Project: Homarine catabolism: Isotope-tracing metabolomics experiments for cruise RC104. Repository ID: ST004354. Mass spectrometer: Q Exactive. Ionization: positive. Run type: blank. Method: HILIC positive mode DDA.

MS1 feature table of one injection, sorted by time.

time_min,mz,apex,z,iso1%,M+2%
11.84,123.015,1.1e4,-,-,-
11.84,190.050,6.8e3,-,-,-
11.84,309.953,6.4e3,-,-,-
11.84,65.027,6.1e3,-,-,-
11.87,394.006,1.2e4,-,-,-
11.87,74.531,1.1e4,-,-,-
11.87,747.829,8.6e3,-,-,-
11.87,202.040,6.7e3,-,-,-
11.87,669.865,6.7e3,-,-,-
11.87,116.126,6.2e3,-,-,-
11.87,164.034,5.6e3,-,-,-
11.89,359.138,1.4e4,-,-,-
11.89,112.062,1.2e4,-,-,-
11.89,286.985,8.7e3,-,-,-
11.89,468.905,8.1e3,-,-,-
11.89,180.997,7.7e3,-,-,-
11.89,242.996,7.3e3,-,-,-
11.89,86.097,6.2e3,-,-,-
11.91,352.259,1.2e4,-,-,-
11.91,159.017,1.1e4,-,-,-
11.91,186.036,8.7e3,-,-,-
11.91,182.028,8.1e3,-,-,-
11.91,329.978,6.5e3,-,-,-
11.94,123.394,1.2e4,-,-,-
11.94,136.062,1.1e4,-,-,-
11.94,77.039,9.3e3,-,-,-
11.94,195.122,7.0e3,-,-,-
11.94,224.164,6.8e3,-,-,-
11.94,95.086,6.3e3,-,-,-
11.94,226.053,5.7e3,-,-,-
11.96,209.070,7.8e3,-,-,-
11.96,75.094,7.5e3,-,-,-
11.96,104.908,6.4e3,-,-,-
11.96,203.955,6.0e3,-,-,-
11.98,320.109,1.4e4,-,-,-
11.98,365.092,9.6e3,-,-,-
11.98,179.064,8.9e3,-,-,-
11.98,312.016,6.5e3,-,-,-
11.98,192.062,5.9e3,-,-,-
11.98,140.017,5.8e3,-,-,-
11.98,275.175,5.3e3,-,-,-
12.01,499.951,8.9e3,-,-,-
12.01,87.056,5.3e3,-,-,-
12.03,109.101,7.0e3,-,-,-
12.05,133.063,9.9e3,-,-,-
12.05,153.050,7.0e3,-,-,-
12.08,217.107,1.3e4,-,-,-
12.08,167.043,1.1e4,-,-,-
12.08,165.030,9.3e3,-,-,-
12.08,261.143,8.3e3,-,-,-
12.08,747.830,7.8e3,-,-,-
12.08,286.985,7.8e3,-,-,-
12.08,181.994,6.7e3,-,-,-
12.08,143.066,5.6e3,-,-,-
12.08,142.014,5.5e3,-,-,-
12.10,123.394,1.3e4,-,-,-
12.10,164.981,9.2e3,-,-,-
12.10,240.985,9.1e3,-,-,-
12.10,88.040,6.6e3,-,-,-
12.13,158.986,1.6e4,-,-,-
12.13,183.032,1.1e4,-,-,-
12.13,210.072,1.0e4,-,-,-
12.13,99.531,9.1e3,-,-,-
12.13,355.368,8.6e3,-,-,-
12.13,257.153,8.1e3,-,-,-
12.13,115.095,8.0e3,-,-,-
12.13,344.955,7.6e3,-,-,-
12.13,128.107,5.4e3,-,-,-
12.13,300.965,5.2e3,-,-,-
12.15,178.082,1.0e4,-,-,-
12.15,319.114,8.8e3,-,-,-
12.15,132.065,8.6e3,-,-,-
12.15,336.326,8.4e3,-,-,-
12.15,83.018,6.2e3,-,-,-
12.15,128.143,5.7e3,-,-,-
12.15,112.051,5.7e3,-,-,-
12.15,65.027,5.4e3,-,-,-
12.17,104.037,1.1e4,-,-,-
12.17,384.402,9.6e3,-,-,-
12.17,226.180,8.9e3,-,-,-
12.17,283.954,7.9e3,-,-,-
12.17,158.096,7.8e3,-,-,-
12.17,324.968,7.4e3,-,-,-
12.20,184.144,8.2e3,-,-,-
12.20,137.107,8.2e3,-,-,-
12.20,101.035,7.9e3,-,-,-
12.20,286.212,6.3e3,-,-,-
12.20,199.169,6.2e3,-,-,-
12.20,128.118,6.1e3,-,-,-
12.20,289.958,6.0e3,-,-,-
12.20,353.980,5.9e3,-,-,-
12.20,206.934,5.5e3,-,-,-
12.22,140.067,2.2e4,-,-,-
12.22,161.096,2.2e4,-,-,-
12.22,76.040,2.0e4,-,-,-
12.22,115.060,1.9e4,-,-,-
12.22,84.045,1.2e4,-,-,-
12.22,226.024,6.5e3,-,-,-
12.22,145.985,6.3e3,-,-,-
12.22,206.102,5.5e3,-,-,-
12.24,84.058,2.6e4,-,-,-
12.24,112.095,9.7e3,-,-,-
12.24,196.975,8.2e3,-,-,-
12.24,304.993,5.6e3,-,-,-
12.26,180.062,1.5e4,-,-,-
12.26,544.937,9.8e3,-,-,-
12.26,184.075,9.6e3,-,-,-
12.26,220.919,9.1e3,-,-,-
12.26,113.071,8.9e3,-,-,-
12.26,275.091,8.3e3,-,-,-
12.26,76.076,5.7e3,-,-,-
12.29,183.033,9.9e3,-,-,-
12.29,181.163,8.6e3,-,-,-
12.29,128.953,8.4e3,-,-,-
12.29,147.008,8.1e3,-,-,-
12.29,192.175,8.0e3,-,-,-
12.29,187.144,6.6e3,-,-,-
12.31,329.964,7.9e3,-,-,-
12.31,301.952,7.2e3,-,-,-
12.31,89.060,6.2e3,-,-,-
12.31,164.107,6.1e3,-,-,-
12.31,470.937,5.6e3,-,-,-
12.31,664.863,5.2e3,-,-,-
12.34,142.048,1.7e4,-,-,-
12.34,123.394,1.3e4,-,-,-
12.34,409.984,1.0e4,-,-,-
12.34,454.960,9.9e3,-,-,-
12.34,116.071,8.4e3,-,-,-
12.36,499.951,7.8e3,-,-,-
12.36,209.070,7.8e3,-,-,-
12.36,225.984,7.7e3,-,-,-
12.36,169.047,7.2e3,-,-,-
12.36,123.663,5.2e3,-,-,-
12.38,501.913,1.8e4,-,-,-
12.38,286.985,9.8e3,-,-,-
12.38,112.087,8.5e3,-,-,-
12.38,112.051,5.5e3,-,-,-
12.38,195.123,5.5e3,-,-,-
12.41,397.971,1.6e4,-,-,-
12.41,749.828,8.2e3,-,-,-
12.41,142.123,7.8e3,-,-,-
12.41,165.051,7.3e3,-,-,-
12.41,138.066,6.7e3,-,-,-
12.41,86.097,5.7e3,-,-,-
12.43,187.126,8.9e3,-,-,-
12.43,208.073,8.2e3,-,-,-
12.46,95.048,2.1e4,-,-,-
12.46,178.122,1.4e4,-,-,-
12.46,123.015,1.1e4,-,-,-
12.46,426.948,7.6e3,-,-,-
12.46,170.027,6.2e3,-,-,-
12.48,414.980,2.0e4,-,-,-
12.48,186.185,9.7e3,-,-,-
12.48,315.998,8.7e3,-,-,-
12.48,243.206,7.9e3,-,-,-
12.48,398.936,7.6e3,-,-,-
12.48,747.830,7.2e3,-,-,-
12.48,219.047,6.8e3,-,-,-
12.50,89.071,1.5e4,-,-,-
12.50,558.917,1.4e4,1,48,-
12.50,241.022,7.6e3,-,-,-
12.50,354.977,7.2e3,-,-,-
12.50,295.978,5.9e3,-,-,-
12.53,124.004,2.6e4,-,-,-
12.53,123.007,2.4e4,-,-,-
12.53,83.038,1.0e4,-,-,-
12.53,74.531,9.1e3,-,-,-
12.53,330.975,8.8e3,-,-,-
12.53,315.003,8.2e3,-,-,-
12.53,179.162,6.5e3,-,-,-
12.53,123.055,5.9e3,-,-,-
12.55,254.999,1.3e4,-,-,-
12.55,253.952,1.1e4,-,-,-
12.55,83.018,8.7e3,-,-,-
12.55,208.169,8.6e3,-,-,-
12.55,182.028,6.5e3,-,-,-
12.55,143.066,6.0e3,-,-,-
12.58,350.017,7.2e3,-,-,-
12.58,257.153,6.6e3,-,-,-
12.60,86.080,8.3e3,-,-,-
12.60,123.112,6.5e3,-,-,-
12.60,150.027,6.3e3,-,-,-
12.63,352.980,1.6e4,-,-,-
12.63,106.053,1.3e4,-,-,-
12.63,159.017,9.2e3,-,-,-
12.63,154.005,8.0e3,-,-,-
12.63,128.118,7.6e3,-,-,-
12.63,179.064,5.4e3,-,-,-
12.65,115.060,1.5e4,-,-,-
12.65,134.045,1.2e4,-,-,-
12.65,304.993,7.9e3,-,-,-
12.65,275.091,6.8e3,-,-,-
12.65,95.086,6.5e3,-,-,-
12.65,164.028,6.4e3,-,-,-
12.65,117.102,6.2e3,-,-,-
12.65,365.994,5.4e3,-,-,-
12.67,171.185,9.7e3,-,-,-
12.67,63.064,9.3e3,-,-,-
12.67,141.022,8.3e3,-,-,-
12.67,642.887,8.2e3,-,-,-
